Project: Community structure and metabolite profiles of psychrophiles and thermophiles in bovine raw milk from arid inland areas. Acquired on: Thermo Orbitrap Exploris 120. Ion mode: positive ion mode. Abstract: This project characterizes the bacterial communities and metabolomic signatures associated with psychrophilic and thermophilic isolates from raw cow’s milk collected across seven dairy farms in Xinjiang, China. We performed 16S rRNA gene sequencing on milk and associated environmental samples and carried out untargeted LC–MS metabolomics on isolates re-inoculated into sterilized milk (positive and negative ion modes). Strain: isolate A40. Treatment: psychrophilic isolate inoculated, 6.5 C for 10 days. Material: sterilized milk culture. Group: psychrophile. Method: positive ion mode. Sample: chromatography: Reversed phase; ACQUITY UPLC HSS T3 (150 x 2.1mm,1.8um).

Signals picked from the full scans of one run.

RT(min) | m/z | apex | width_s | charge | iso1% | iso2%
0.98 | 112.018 | 3.2e5 | 3 | - | - | -
0.98 | 115.964 | 1.4e5 | 3 | - | - | -
0.98 | 111.522 | 7.8e4 | 13 | - | - | -
0.98 | 109.022 | 5.8e4 | 10 | - | - | -
0.99 | 143.040 | 1.8e5 | 11 | - | - | -
0.99 | 186.009 | 1.0e5 | 12 | - | - | -
1.00 | 120.024 | 1.7e5 | 3 | - | - | -
1.00 | 100.011 | 1.1e5 | 36 | - | - | -
1.00 | 290.913 | 4.2e4 | 8 | - | - | -
1.00 | 115.964 | 1.6e5 | 1 | - | - | -
1.00 | 162.993 | 1.0e5 | 14 | - | - | -
1.00 | 102.034 | 8.8e4 | 11 | - | - | -
1.00 | 101.509 | 8.7e4 | 33 | - | - | -
1.00 | 114.964 | 7.0e4 | 10 | - | - | -
1.01 | 181.033 | 7.8e4 | 7 | - | - | -
1.02 | 184.026 | 5.2e4 | 7 | - | - | -
1.02 | 183.029 | 4.3e4 | 8 | - | - | -
1.03 | 112.018 | 2.8e5 | 3 | 1 | 5 | -
1.03 | 159.013 | 1.7e5 | 7 | - | - | -
1.03 | 180.034 | 7.6e4 | 6 | - | - | -
1.03 | 193.989 | 5.6e4 | 40 | - | - | -
1.04 | 100.014 | 1.0e5 | 26 | - | - | -
1.05 | 144.982 | 2.8e5 | 17 | - | - | -
1.05 | 125.986 | 1.8e5 | 4 | - | - | -
1.05 | 144.998 | 1.5e5 | 7 | - | - | -
1.05 | 102.013 | 7.0e4 | 4 | - | - | -
1.05 | 131.950 | 6.6e4 | 13 | - | - | -
1.05 | 167.018 | 4.6e4 | 7 | - | - | -
1.06 | 166.018 | 4.7e4 | 7 | - | - | -
1.07 | 196.009 | 1.3e5 | 8 | - | - | -
1.07 | 154.982 | 4.6e4 | 7 | - | - | -
1.07 | 157.974 | 4.7e4 | 26 | - | - | -
1.08 | 172.993 | 1.3e5 | 8 | - | - | -
1.08 | 178.123 | 7.2e4 | 4 | - | - | -
1.09 | 275.889 | 6.8e4 | 15 | - | - | -
1.09 | 149.956 | 5.8e4 | 16 | - | - | -
1.09 | 306.893 | 4.2e4 | 6 | - | - | -
1.09 | 324.218 | 5.8e4 | 27 | - | - | -
1.10 | 163.965 | 4.3e4 | 14 | - | - | -
1.10 | 303.884 | 1.8e5 | 6 | - | - | -
1.10 | 276.897 | 1.7e5 | 8 | 1 | 10 | -
1.10 | 124.087 | 1.3e5 | 1 | - | - | -
1.10 | 186.981 | 9.9e4 | 35 | - | - | -
1.10 | 117.960 | 9.3e4 | 63 | - | - | -
1.10 | 161.970 | 8.8e4 | 17 | - | - | -
1.10 | 124.956 | 5.6e4 | 18 | - | - | -
1.10 | 193.930 | 5.3e4 | 5 | - | - | -
1.10 | 238.928 | 3.7e4 | 4 | - | - | -
1.11 | 304.892 | 1.4e5 | 5 | - | - | -
1.11 | 241.884 | 1.4e5 | 31 | - | - | -
1.11 | 259.895 | 1.0e5 | 25 | - | - | -
1.11 | 282.911 | 1.2e5 | 43 | - | - | -
1.12 | 115.964 | 2.3e5 | 7 | - | - | -
1.12 | 225.132 | 2.2e5 | 6 | - | - | -
1.12 | 139.963 | 1.3e5 | 31 | - | - | -
1.12 | 180.990 | 6.7e4 | 90 | - | - | -
1.12 | 145.955 | 4.4e4 | 10 | - | - | -
1.12 | 123.056 | 8.2e4 | 3 | - | - | -
1.12 | 170.488 | 4.3e4 | 11 | - | - | -
1.13 | 111.969 | 1.8e5 | 83 | - | - | -
1.13 | 385.344 | 1.3e5 | 2 | 1 | 24 | -
1.13 | 163.973 | 1.0e5 | 2 | - | - | -
1.13 | 242.892 | 9.1e4 | 2 | - | - | -
1.13 | 180.102 | 6.8e4 | 3 | - | - | -
1.13 | 193.175 | 5.8e4 | 3 | - | - | -
1.13 | 112.976 | 5.5e4 | 13 | - | - | -
1.13 | 283.264 | 5.1e4 | 145 | - | - | -
1.13 | 236.129 | 4.9e4 | 2 | - | - | -
1.13 | 186.076 | 4.7e4 | 2 | - | - | -
1.13 | 184.993 | 4.6e4 | 2 | - | - | -
1.13 | 330.908 | 4.6e4 | 2 | - | - | -
1.13 | 166.050 | 4.3e4 | 3 | - | - | -
1.13 | 203.000 | 3.9e4 | 1 | - | - | -
1.13 | 210.002 | 3.9e4 | 2 | - | - | -
1.13 | 265.197 | 3.8e4 | 2 | - | - | -
1.13 | 247.167 | 3.1e5 | 3 | 1 | 12 | -
1.13 | 222.113 | 2.9e5 | 3 | 1 | 13 | -
1.13 | 162.972 | 2.6e5 | 2 | - | - | -
1.13 | 169.978 | 2.1e5 | 18 | - | - | -
1.13 | 230.983 | 2.0e5 | 2 | - | - | -
1.13 | 521.336 | 1.8e5 | 2 | 1 | 30 | 42
1.13 | 334.114 | 1.7e5 | 3 | - | - | -
1.13 | 352.125 | 1.7e5 | 2 | 1 | 15 | -
1.13 | 233.983 | 1.5e5 | 1 | - | - | -
1.13 | 122.097 | 1.5e5 | 2 | - | - | -
1.13 | 156.139 | 1.5e5 | 2 | - | - | -
1.13 | 204.967 | 1.3e5 | 140 | - | - | -
1.13 | 146.962 | 1.1e5 | 18 | - | - | -
1.13 | 316.103 | 1.1e5 | 2 | - | - | -
1.13 | 331.917 | 9.7e4 | 16 | 1 | 23 | -
1.13 | 573.371 | 8.5e4 | 2 | 1 | 30 | -
1.13 | 108.081 | 8.4e4 | 2 | - | - | -
1.13 | 102.091 | 7.8e4 | 2 | - | - | -
1.13 | 180.983 | 7.7e4 | 2 | - | - | -
1.13 | 268.105 | 7.4e4 | 2 | - | - | -
1.13 | 238.144 | 7.4e4 | 2 | - | - | -
1.13 | 124.039 | 7.4e4 | 173 | - | - | -
1.13 | 163.941 | 7.3e4 | 87 | - | - | -
1.13 | 168.976 | 7.2e4 | 2 | - | - | -
1.13 | 394.135 | 6.9e4 | 2 | - | - | -
1.13 | 112.051 | 6.8e4 | 2 | - | - | -
1.13 | 144.066 | 6.6e4 | 39 | - | - | -
1.13 | 182.082 | 6.2e4 | 3 | - | - | -
1.13 | 205.000 | 6.1e4 | 2 | - | - | -
1.13 | 203.179 | 5.7e4 | 2 | - | - | -
1.13 | 174.977 | 5.5e4 | 61 | - | - | -
1.13 | 163.123 | 5.5e4 | 3 | - | - | -
1.13 | 121.040 | 5.3e4 | 2 | - | - | -
1.13 | 202.988 | 5.3e4 | 1 | - | - | -
1.13 | 174.034 | 5.1e4 | 2 | - | - | -
1.13 | 168.123 | 4.6e4 | 2 | - | - | -
1.13 | 193.139 | 4.6e4 | 2 | - | - | -
1.13 | 180.088 | 4.5e4 | 1 | - | - | -
1.13 | 180.066 | 4.4e4 | 22 | - | - | -
1.13 | 196.155 | 4.4e4 | 2 | - | - | -
1.13 | 112.967 | 4.4e4 | 16 | - | - | -
1.13 | 133.515 | 4.4e4 | 1 | - | - | -
1.13 | 178.983 | 4.3e4 | 1 | - | - | -
1.13 | 137.046 | 4.2e4 | 3 | - | - | -
1.14 | 205.999 | 1.8e5 | 2 | - | - | -
1.14 | 130.008 | 1.8e5 | 28 | - | - | -
1.14 | 203.998 | 1.3e5 | 2 | - | - | -
1.14 | 290.233 | 1.2e5 | 2 | - | - | -
1.14 | 125.071 | 1.1e5 | 2 | - | - | -
1.14 | 139.050 | 9.4e4 | 2 | - | - | -
1.14 | 252.160 | 7.9e4 | 2 | - | - | -
1.14 | 111.985 | 7.6e4 | 19 | - | - | -
1.14 | 166.098 | 7.6e4 | 2 | - | - | -
1.14 | 208.134 | 7.0e4 | 2 | - | - | -
1.14 | 145.097 | 6.3e4 | 2 | - | - | -
1.14 | 135.992 | 5.5e4 | 18 | - | - | -
1.14 | 166.974 | 5.3e4 | 2 | - | - | -
1.14 | 201.973 | 5.1e4 | 7 | - | - | -
1.14 | 136.076 | 5.0e4 | 2 | - | - | -
1.14 | 128.107 | 4.5e4 | 2 | - | - | -
1.14 | 142.959 | 4.5e4 | 17 | - | - | -
1.14 | 210.113 | 4.2e4 | 2 | - | - | -
1.14 | 264.704 | 4.1e4 | 2 | - | - | -
1.14 | 101.012 | 3.9e4 | 7 | - | - | -
1.14 | 370.356 | 4.8e4 | 9 | - | - | -
1.14 | 166.087 | 3.9e4 | 8 | - | - | -
1.15 | 128.071 | 8.5e4 | 200 | - | - | -
1.15 | 258.170 | 3.7e4 | 2 | - | - | -
1.15 | 221.170 | 2.1e5 | 3 | 2 | 24 | -
1.15 | 271.227 | 4.0e4 | 20 | - | - | -
1.16 | 154.967 | 1.5e5 | 161 | - | - | -
1.16 | 244.192 | 6.7e4 | 2 | - | - | -
1.16 | 155.994 | 4.1e4 | 35 | - | - | -
1.17 | 115.964 | 2.1e5 | 3 | - | - | -
1.17 | 226.084 | 1.7e5 | 3 | - | - | -
1.17 | 198.053 | 1.5e5 | 3 | - | - | -
1.17 | 203.008 | 1.5e5 | 3 | - | - | -
1.18 | 125.986 | 2.0e5 | 17 | - | - | -
1.18 | 148.019 | 9.2e4 | 157 | - | - | -
1.18 | 102.013 | 4.6e4 | 5 | - | - | -
1.18 | 153.998 | 1.5e5 | 17 | - | - | -
1.20 | 181.993 | 4.0e4 | 14 | - | - | -
1.22 | 217.957 | 1.2e5 | 3 | - | - | -
1.22 | 204.027 | 4.7e4 | 4 | - | - | -
1.23 | 232.981 | 2.8e5 | 3 | 1 | 6 | 4
1.23 | 209.965 | 5.7e4 | 3 | - | - | -
1.23 | 114.965 | 6.7e4 | 27 | - | - | -
1.23 | 102.013 | 4.6e4 | 4 | - | - | -
1.24 | 346.223 | 6.6e4 | 5 | - | - | -
1.25 | 133.086 | 4.5e4 | 3 | - | - | -
1.25 | 119.014 | 4.3e4 | 29 | - | - | -
1.26 | 217.105 | 3.4e5 | 3 | 1 | 9 | -
1.26 | 124.087 | 1.1e5 | 3 | - | - | -
1.27 | 240.181 | 6.9e4 | 3 | - | - | -
1.27 | 258.887 | 5.2e4 | 39 | - | - | -
1.27 | 102.013 | 4.9e4 | 2 | - | - | -
1.29 | 166.087 | 6.9e4 | 4 | - | - | -
1.29 | 187.960 | 5.1e4 | 9 | - | - | -
1.30 | 159.962 | 6.9e4 | 57 | - | - | -
1.30 | 199.988 | 3.2e5 | 178 | - | - | -
1.30 | 115.964 | 1.9e5 | 1 | - | - | -
1.30 | 227.983 | 4.8e4 | 43 | - | - | -
1.30 | 135.946 | 4.7e4 | 60 | - | - | -
1.31 | 112.018 | 2.8e5 | 7 | - | - | -
1.31 | 124.087 | 1.1e5 | 5 | - | - | -
1.32 | 184.961 | 8.1e4 | 81 | - | - | -
1.32 | 156.991 | 6.8e4 | 60 | - | - | -
1.32 | 101.012 | 4.8e4 | 4 | - | - | -
1.32 | 208.133 | 4.5e4 | 9 | - | - | -
1.33 | 521.336 | 1.9e5 | 4 | 1 | 31 | 32
1.34 | 184.170 | 5.9e4 | 4 | - | - | -
1.34 | 236.939 | 4.8e4 | 83 | - | - | -
1.34 | 122.964 | 5.3e4 | 128 | - | - | -
1.34 | 102.092 | 5.2e4 | 4 | - | - | -
1.34 | 244.688 | 5.1e4 | 5 | - | - | -
1.35 | 102.013 | 5.8e4 | 6 | - | - | -
1.35 | 265.196 | 1.1e5 | 8 | 2 | 35 | -
1.36 | 128.971 | 4.7e4 | 67 | - | - | -
1.36 | 217.999 | 4.2e4 | 52 | - | - | -
1.36 | 287.889 | 5.4e4 | 126 | - | - | -
1.36 | 165.113 | 4.7e4 | 5 | - | - | -
1.37 | 130.008 | 1.7e5 | 141 | - | - | -
1.38 | 115.964 | 1.7e5 | 8 | - | - | -
1.38 | 187.094 | 1.2e5 | 4 | - | - | -
1.39 | 112.018 | 2.6e5 | 2 | - | - | -
